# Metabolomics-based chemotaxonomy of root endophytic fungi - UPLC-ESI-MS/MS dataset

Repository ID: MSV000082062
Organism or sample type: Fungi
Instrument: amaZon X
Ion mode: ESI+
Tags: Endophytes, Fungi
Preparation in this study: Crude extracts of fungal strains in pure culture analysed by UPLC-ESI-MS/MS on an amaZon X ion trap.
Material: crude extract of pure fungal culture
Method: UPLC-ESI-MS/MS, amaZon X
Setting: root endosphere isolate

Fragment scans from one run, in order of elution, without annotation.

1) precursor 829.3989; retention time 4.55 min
-----
244.0004 | 8%
245.0851 | 3%
262.0597 | 100%
263.0751 | 12%
263.3132 | 5%
306.0122 | 15%
465.7407 | 3%
497.9907 | 2%
537.8966 | 2%
564.1469 | 7%
574.7722 | 2%
576.2009 | 4%
657.8984 | 2%
749.2131 | 3%
753.8560 | 6%
783.2469 | 4%
796.9360 | 9%
798.8349 | 7%
810.0218 | 2%
-----

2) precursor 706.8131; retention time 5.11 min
-----
366.0921 | 2%
380.0542 | 5%
398.1786 | 40%
399.2435 | 12%
560.2903 | 100%
561.2958 | 40%
562.2065 | 8%
614.2101 | 2%
-----

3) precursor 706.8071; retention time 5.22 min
-----
221.9282 | 11%
366.1466 | 15%
380.3284 | 10%
398.2227 | 17%
399.1884 | 14%
400.1468 | 5%
482.8031 | 14%
554.8969 | 8%
560.2328 | 100%
561.0609 | 11%
561.2454 | 33%
562.1854 | 10%
596.0851 | 2%
613.9773 | 3%
634.4273 | 5%
641.9299 | 7%
642.8958 | 3%
647.0225 | 10%
672.9409 | 6%
686.9597 | 2%
688.1465 | 7%
-----

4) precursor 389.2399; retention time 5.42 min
-----
151.0368 | 94%
151.9585 | 8%
158.9577 | 14%
235.0538 | 26%
243.9716 | 30%
245.9171 | 3%
257.0215 | 9%
267.1468 | 29%
310.9619 | 64%
311.1978 | 15%
328.9428 | 100%
354.9229 | 6%
368.8034 | 42%
369.9232 | 6%
-----

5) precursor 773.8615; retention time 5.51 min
-----
503.9131 | 6%
504.9510 | 2%
532.0084 | 11%
532.9589 | 3%
533.9475 | 100%
534.1944 | 6%
534.9208 | 25%
-----

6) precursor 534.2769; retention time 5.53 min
-----
443.8305 | 6%
473.9093 | 11%
474.9633 | 4%
485.8949 | 7%
503.9105 | 100%
504.1570 | 5%
504.4279 | 3%
504.9202 | 29%
505.9283 | 4%
515.9454 | 3%
516.9298 | 2%
-----

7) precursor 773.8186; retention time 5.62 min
-----
503.9566 | 11%
532.1266 | 9%
533.1409 | 2%
533.9628 | 100%
534.1356 | 10%
534.9305 | 21%
-----

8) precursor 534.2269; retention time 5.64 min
-----
443.8352 | 4%
473.8735 | 10%
474.7543 | 4%
485.8764 | 4%
486.8892 | 2%
503.9107 | 100%
504.2382 | 2%
504.9037 | 24%
505.8441 | 5%
515.9642 | 4%
-----

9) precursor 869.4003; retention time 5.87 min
-----
272.0884 | 13%
290.0994 | 100%
291.1004 | 13%
-----

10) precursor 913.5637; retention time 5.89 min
-----
272.1016 | 14%
290.1048 | 100%
291.0915 | 16%
632.3258 | 3%
-----

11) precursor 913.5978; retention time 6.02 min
-----
272.0439 | 13%
273.0131 | 4%
290.0669 | 100%
291.1355 | 15%
324.8971 | 4%
534.1168 | 3%
541.0846 | 3%
623.1160 | 4%
631.8355 | 3%
632.2831 | 28%
633.0962 | 4%
633.4009 | 7%
633.6559 | 3%
634.3381 | 5%
654.4283 | 4%
672.9410 | 3%
700.1788 | 4%
705.2260 | 2%
758.8359 | 3%
850.1602 | 2%
880.1561 | 2%
895.9287 | 3%
897.1155 | 2%
900.7426 | 2%
-----

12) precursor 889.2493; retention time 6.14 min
-----
270.0220 | 5%
272.0291 | 20%
290.1177 | 100%
291.0532 | 5%
291.2802 | 4%
334.0036 | 4%
497.9908 | 7%
539.1158 | 5%
553.9282 | 12%
603.1163 | 8%
605.2090 | 4%
632.2585 | 13%
654.5221 | 4%
673.6467 | 5%
693.1155 | 7%
772.9292 | 7%
783.1827 | 11%
805.6470 | 6%
805.9332 | 5%
815.1434 | 5%
824.5669 | 6%
829.2098 | 5%
843.1394 | 5%
844.3029 | 3%
857.1979 | 6%
869.2173 | 8%
870.1288 | 8%
870.5535 | 6%
-----
